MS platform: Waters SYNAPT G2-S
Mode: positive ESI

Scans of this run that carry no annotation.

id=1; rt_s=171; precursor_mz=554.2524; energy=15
m/z	I(rel) %
104.1064	2
163.9776	5
411.2288	33
412.2312	8
429.2384	46
430.2394	10
431.2368	3
431.2468	2
500.2169	47
501.2141	9
501.2287	7
502.2068	2
502.2212	6
518.2296	42
519.2181	2
519.2329	13
520.2276	8
536.2356	31
536.2491	16
537.2422	16
538.2308	2
538.2438	6
554.2482	100

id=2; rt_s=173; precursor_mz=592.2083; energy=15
m/z	I(rel) %
417.2617	1
592.2086	100

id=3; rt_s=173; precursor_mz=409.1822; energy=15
m/z	I(rel) %
100.0489	1
113.0602	1
119.0850	1
129.0696	1
131.0155	1
132.0875	1
157.1047	1
163.0151	1
172.1693	1
173.1317	1
177.0777	1
177.1373	1
194.0503	1
194.1113	1
199.1529	1
201.1313	1
213.0906	1
214.0446	1
231.2082	1
237.0992	1
246.1866	1
247.0275	2
252.1575	1
266.1935	1
269.1117	1
272.1979	1
284.2047	1
293.2305	1
295.2414	1
296.1620	1
351.2172	1
355.3114	1
366.2592	1
374.3274	1
406.2787	2
409.1824	100

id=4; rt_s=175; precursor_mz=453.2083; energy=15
m/z	I(rel) %
104.0289	1
110.0844	1
115.8597	1
122.9432	1
131.0921	1
134.0738	1
170.9802	1
182.7793	1
186.8023	1
220.2428	1
223.7717	1
225.7412	1
240.7756	1
250.8820	1
254.2216	1
257.1643	1
281.2722	1
291.9700	1
296.3065	1
308.8421	1
317.2523	1
347.7433	1
355.2338	1
383.8252	1
394.2996	1
397.3854	1
398.9875	1
399.2013	1
415.0904	1
415.4523	1
416.8196	1
421.3778	1
431.9672	1
439.6584	1
447.6575	1
453.2090	100

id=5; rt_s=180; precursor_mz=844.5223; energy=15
m/z	I(rel) %
184.0739	3
548.2861	3
592.2149	5
623.4930	2
661.4583	14
663.4682	3
784.4413	3
785.4491	80
786.4353	10
786.4587	26
787.4585	24
788.4595	4
844.5222	100

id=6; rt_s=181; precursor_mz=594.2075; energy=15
m/z	I(rel) %
126.0233	1
171.1199	1
184.0732	1
185.0975	1
210.1643	1
278.1854	1
413.2679	1
417.2580	1
419.1599	1
484.2411	2
484.2531	1
538.2711	1
552.3091	3
594.2085	100

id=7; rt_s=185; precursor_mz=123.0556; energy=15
m/z	I(rel) %
123.0548	100
123.3195	7

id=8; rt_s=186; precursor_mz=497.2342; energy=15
m/z	I(rel) %
104.1073	8
125.0000	9
126.0223	6
145.1006	2
159.1180	2
184.0737	55
185.0739	3
199.1483	3
209.1315	3
213.1662	2
319.2378	2
319.2451	2
320.2479	2
337.2551	5
355.2696	2
462.2640	10
463.2626	2
479.3340	3
497.2352	100

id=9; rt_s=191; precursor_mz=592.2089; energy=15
m/z	I(rel) %
104.1049	1
184.0739	1
459.2409	1
459.2487	1
488.2198	1
532.2581	1
533.2570	1
554.2401	1
592.2091	100

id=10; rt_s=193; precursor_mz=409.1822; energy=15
m/z	I(rel) %
115.0552	1
120.0770	1
137.0995	2
137.1341	1
143.0874	1
145.1029	3
159.1162	1
169.1032	1
173.0954	1
173.1327	2
204.1487	1
213.1628	1
214.1180	1
227.1055	1
227.1355	1
232.0603	1
238.1229	1
253.1609	1
263.1795	1
277.2256	1
279.2473	1
299.1169	1
308.2470	1
315.3059	1
323.1731	1
328.2249	1
332.2170	1
333.1393	1
339.3011	1
347.2288	1
351.2714	1
354.2455	1
383.1783	1
395.3016	1
395.3113	1
409.1830	100

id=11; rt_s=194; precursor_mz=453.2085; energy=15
m/z	I(rel) %
112.8959	1
136.0536	2
172.1202	1
229.1967	1
230.1155	1
251.1527	1
282.1464	1
285.1814	1
313.2760	1
314.2751	1
342.2271	1
352.3678	1
397.2349	1
413.2675	1
453.2079	100

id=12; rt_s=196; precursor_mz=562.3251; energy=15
m/z	I(rel) %
104.1073	73
105.1104	6
184.0728	5
463.2151	3
502.2424	3
503.2518	100
504.2537	29
505.2532	10
507.2469	39
562.3241	77

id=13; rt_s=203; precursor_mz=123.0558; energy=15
m/z	I(rel) %
106.0291	9
123.0562	100

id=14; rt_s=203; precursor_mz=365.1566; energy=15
m/z	I(rel) %
111.0934	2
119.0730	2
122.1057	3
123.0842	5
124.0816	3
131.0883	4
132.0898	2
133.1024	2
134.1033	3
141.0209	4
145.1026	5
159.1157	2
170.1072	2
187.1105	3
197.0988	3
200.9899	2
225.1652	2
230.1031	3
241.1326	3
244.0230	3
255.2073	2
255.2879	4
256.1421	3
261.0478	4
262.1552	2
292.9459	2
293.0449	3
296.1440	3
296.9133	3
297.9220	3
324.9841	6
326.9559	2
326.9646	5
326.9781	2
327.9601	5
365.1584	100

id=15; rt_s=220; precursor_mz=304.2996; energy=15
m/z	I(rel) %
102.0576	6
102.0918	5
103.0531	3
109.0617	6
112.9902	5
122.0848	4
123.0698	5
141.0690	4
156.0627	5
165.1155	4
170.0723	3
178.0082	4
178.9671	3
179.0012	7
181.0984	5
188.1043	9
198.1033	4
209.0723	6
212.2363	81
212.2409	35
213.2406	9
214.0811	5
214.0935	3
222.9333	7
232.1008	5
244.0924	3
245.1154	3
250.9706	7
261.1278	6
262.1760	9
262.1844	4
266.9955	8
272.1736	5
285.1007	3
289.2588	4
304.3013	100

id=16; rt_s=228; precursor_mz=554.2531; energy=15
m/z	I(rel) %
104.1072	15
163.9758	3
185.0780	2
187.0948	2
411.2296	14
412.2324	11
418.1389	2
429.2370	28
429.2480	5
430.2398	7
431.2379	4
483.2097	2
495.1648	2
497.1745	2
497.1937	2
497.2064	3
499.2208	33
500.2184	25
500.2284	6
501.2153	5
501.2253	3
518.2258	21
518.2371	20
519.1848	2
519.2398	13
520.2229	2
520.2314	2
536.2401	31
537.2373	8
537.2553	6
538.2264	2
538.2764	3
539.2549	3
541.9995	2
552.6349	2
554.2505	100

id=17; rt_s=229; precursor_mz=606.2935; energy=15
m/z	I(rel) %
104.1075	64
105.1116	6
147.0667	9
207.0270	3
221.0834	18
265.0135	3
266.9951	13
267.0018	15
281.0514	14
285.0108	7
302.2645	3
326.9677	10
341.0181	4
355.0708	47
400.9832	9
415.0439	3
439.2072	3
461.7682	3
475.2163	5
475.2249	4
495.2565	4
495.2726	3
496.2754	3
534.2966	16
547.2200	100
548.2220	38
549.2170	14
549.2401	6
550.2299	4
552.2487	4
606.2989	31

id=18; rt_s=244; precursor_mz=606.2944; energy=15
m/z	I(rel) %
104.1073	55
221.0833	3
266.9991	7
281.0513	6
355.0685	10
534.2968	3
547.2203	100
548.2221	29
549.2208	16
550.2368	4
606.2934	52

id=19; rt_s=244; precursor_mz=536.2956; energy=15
m/z	I(rel) %
104.1077	100
105.1114	16
147.0636	5
148.0015	7
148.0051	21
184.0740	7
207.0332	7
248.9904	3
265.0197	5
265.0266	3
281.0515	34
282.0532	12
283.0515	3
326.9676	7
341.0204	3
395.2542	14
395.2650	5
396.2604	3
413.2672	21
414.2703	4
415.0338	5
475.2179	7
476.2239	48
477.2196	59
478.2223	12
479.1842	3
479.1974	5
484.2389	14
484.2530	16
485.2501	6
497.2037	4
502.2566	16
503.2595	8
520.2690	7
536.2958	38

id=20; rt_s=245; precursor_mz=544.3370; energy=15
m/z	I(rel) %
104.1073	55
125.0005	15
146.9822	12
184.0737	100
185.0786	5
339.2887	7
339.2954	4
341.3049	18
342.3091	3
484.2535	5
485.2623	52
486.2672	14
487.2781	99
488.2817	20
526.3225	5
544.3368	35

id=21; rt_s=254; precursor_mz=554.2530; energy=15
m/z	I(rel) %
104.1082	56
163.9805	7
411.2304	26
413.2290	5
429.2401	49
430.2340	5
430.2457	5
493.1534	4
497.2065	7
498.2112	4
499.2211	100
500.2189	55
501.2118	4
501.2249	14
502.2184	4
518.2325	47
519.2279	6
519.2390	15
520.2318	8
536.2419	58
537.2429	22
538.2416	12
554.2584	55

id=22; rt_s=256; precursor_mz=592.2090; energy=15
m/z	I(rel) %
104.1090	1
313.2743	1
417.2708	1
419.1852	1
460.2493	1
532.2501	3
532.2668	1
533.2587	1
533.2697	1
534.2902	1
550.2930	1
554.2454	1
592.2089	100

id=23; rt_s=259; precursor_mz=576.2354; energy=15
m/z	I(rel) %
104.1077	1
124.9985	1
459.2483	1
518.3131	1
576.2350	100

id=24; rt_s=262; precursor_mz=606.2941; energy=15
m/z	I(rel) %
104.1077	59
147.0681	5
178.1260	4
180.1355	3
184.0728	4
221.0802	5
266.9989	21
267.0048	4
281.0485	8
281.0551	9
326.9729	5
355.0694	22
400.9767	4
547.2211	100
548.2083	7
548.2266	31
549.2197	18
549.2379	3
550.2335	4
606.2930	61

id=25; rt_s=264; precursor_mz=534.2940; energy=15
m/z	I(rel) %
104.1073	79
105.1109	5
147.0656	6
148.0044	17
162.9547	4
184.0726	6
281.0507	12
313.2718	6
326.9643	6
359.2354	4
395.2511	5
395.2601	4
413.2657	11
475.2204	100
476.2206	18
477.2226	7
477.2326	3
484.2461	14
502.2562	9
534.2935	50

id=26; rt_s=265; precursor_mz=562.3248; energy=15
m/z	I(rel) %
104.1074	100
502.2325	7
503.2513	93
504.2571	22
505.2417	7
505.2558	16
507.2464	20
521.2018	6
562.3234	71

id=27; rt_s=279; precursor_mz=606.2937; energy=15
m/z	I(rel) %
104.1070	57
104.1115	20
105.1107	7
125.0037	8
133.0856	8
149.0455	15
211.1155	7
221.0840	42
248.9875	7
265.0173	9
266.9983	77
281.0447	22
281.0534	38
285.0104	9
298.0018	13
325.3259	7
326.9658	13
355.0715	72
383.1434	7
400.9748	7
400.9848	13
415.0327	7
415.2029	9
439.2054	17
489.0510	8
534.2886	10
535.3041	11
537.3743	8
547.2197	100
547.2405	10
547.2786	7
547.2886	14
548.2280	33
549.2130	23
549.2288	13
606.2926	71

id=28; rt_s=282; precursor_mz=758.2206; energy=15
m/z	I(rel) %
125.0014	4
125.8791	6
147.0659	31
149.0442	8
184.0738	52
207.0309	18
221.0846	19
223.0820	3
265.0219	5
266.9998	8
281.0511	100
282.0502	24
283.0540	9
324.9879	7
326.9646	10
327.9716	3
341.0187	32
342.0186	8
343.0109	5
355.0720	24
388.8821	3
415.0351	13
416.0354	8
429.0872	14
431.0877	4
503.1065	19
504.1068	5
505.1004	4
505.1092	4
758.2154	12

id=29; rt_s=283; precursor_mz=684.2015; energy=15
m/z	I(rel) %
147.0660	18
149.0436	6
207.0325	26
208.0306	5
221.0841	29
222.0832	8
223.0659	4
266.9986	35
267.9995	10
268.9944	6
281.0514	28
283.0537	4
324.9837	15
325.9850	5
341.0175	100
342.0168	35
343.0127	15
344.0130	4
355.0714	34
356.0628	5
356.0757	6
357.0686	11
400.9815	9
400.9919	4
429.0865	58
430.0877	23
431.0836	12
564.0679	5
684.1965	6

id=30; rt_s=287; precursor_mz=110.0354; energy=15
m/z	I(rel) %
103.3373	100
